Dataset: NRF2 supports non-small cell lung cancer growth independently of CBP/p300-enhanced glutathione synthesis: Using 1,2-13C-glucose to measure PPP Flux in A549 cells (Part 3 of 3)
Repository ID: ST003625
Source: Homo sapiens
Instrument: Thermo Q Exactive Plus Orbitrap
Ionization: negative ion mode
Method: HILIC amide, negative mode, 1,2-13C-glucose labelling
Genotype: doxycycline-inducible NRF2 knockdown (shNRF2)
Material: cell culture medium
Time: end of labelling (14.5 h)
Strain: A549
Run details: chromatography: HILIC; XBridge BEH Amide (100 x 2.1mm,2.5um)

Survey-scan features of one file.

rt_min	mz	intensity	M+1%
0.84	397.226	9.5e4	-
0.84	95.951	7.9e4	-
0.84	339.200	9.5e5	-
0.84	249.100	4.0e5	-
0.84	167.836	3.1e5	-
0.84	160.934	1.6e5	-
0.84	504.044	9.1e4	-
0.84	259.119	7.1e4	-
0.85	259.955	9.0e4	-
0.85	313.175	8.5e4	-
0.85	355.020	7.1e4	-
0.85	353.200	1.5e5	-
0.85	215.983	8.4e4	-
0.85	135.894	1.3e5	-
0.85	96.959	1.3e5	-
0.85	305.010	7.4e4	-
0.86	211.081	2.1e5	-
0.86	340.203	2.0e5	-
0.86	319.231	1.7e5	-
0.86	226.994	7.7e4	-
0.86	134.894	1.0e6	-
0.86	279.127	9.7e4	-
0.86	194.988	8.0e4	-
0.87	187.006	5.5e5	-
0.87	601.533	1.2e5	-
0.87	183.004	9.7e4	-
0.87	170.832	8.0e4	-
0.87	119.016	9.4e5	-
0.87	259.001	8.2e4	-
0.88	248.846	4.7e5	-
0.88	158.974	2.9e5	-
0.88	172.990	2.1e5	-
0.88	305.023	1.1e5	-
0.88	341.161	9.6e4	-
0.88	268.094	9.4e4	-
0.88	188.986	8.2e4	-
0.88	91.021	3.3e5	-
0.88	100.932	3.0e5	-
0.88	321.174	2.4e5	-
0.88	305.215	2.4e5	-
0.88	291.200	1.3e5	-
0.88	291.007	1.0e5	-
0.88	281.143	8.0e4	-
0.89	273.017	1.2e5	-
0.89	241.010	1.1e5	-
0.89	115.920	1.1e5	-
0.89	377.283	1.1e5	-
0.89	152.996	8.2e4	-
0.89	146.986	7.7e4	-
0.89	250.144	3.5e5	17
0.89	162.981	7.8e4	-
0.90	519.405	5.0e5	31
0.90	336.074	8.3e4	-
0.90	91.021	1.5e6	-
0.90	346.177	2.0e5	-
0.90	699.131	1.0e5	-
0.90	543.442	9.2e4	-
0.90	213.015	8.6e4	-
0.90	222.855	7.3e4	-
0.91	529.463	1.0e6	45
0.91	190.883	4.2e5	-
0.91	192.883	3.6e5	-
0.91	533.421	3.4e5	28
0.91	349.251	2.1e5	-
0.91	253.075	1.6e5	-
0.91	489.395	1.6e5	-
0.91	605.479	1.0e5	-
0.91	445.369	9.3e4	-
0.91	471.384	7.4e4	-
0.91	223.134	7.2e4	-
0.91	564.344	1.1e6	43
0.91	681.297	3.9e5	42
0.91	376.286	3.5e5	-
0.91	698.287	2.4e5	54
0.91	516.406	2.1e5	35
0.91	161.913	2.0e5	-
0.91	545.458	1.7e5	-
0.91	431.139	1.5e5	-
0.91	213.963	1.5e5	-
0.91	417.337	1.4e5	-
0.91	200.998	1.4e5	-
0.91	92.994	1.4e5	-
0.91	77.258	1.2e5	-
0.91	353.343	1.2e5	-
0.91	655.159	1.2e5	-
0.91	577.447	1.2e5	-
0.91	555.421	1.1e5	-
0.91	508.282	1.1e5	-
0.91	423.312	1.1e5	-
0.91	479.354	1.1e5	-
0.91	360.193	1.0e5	-
0.91	208.072	9.7e4	-
0.91	395.390	8.1e4	-
0.91	604.851	7.4e4	-
0.92	359.296	5.4e5	-
0.92	248.843	4.0e5	-
0.92	146.907	3.5e5	-
0.92	479.374	2.8e5	26
0.92	595.543	2.5e5	49
0.92	60.019	2.4e5	-
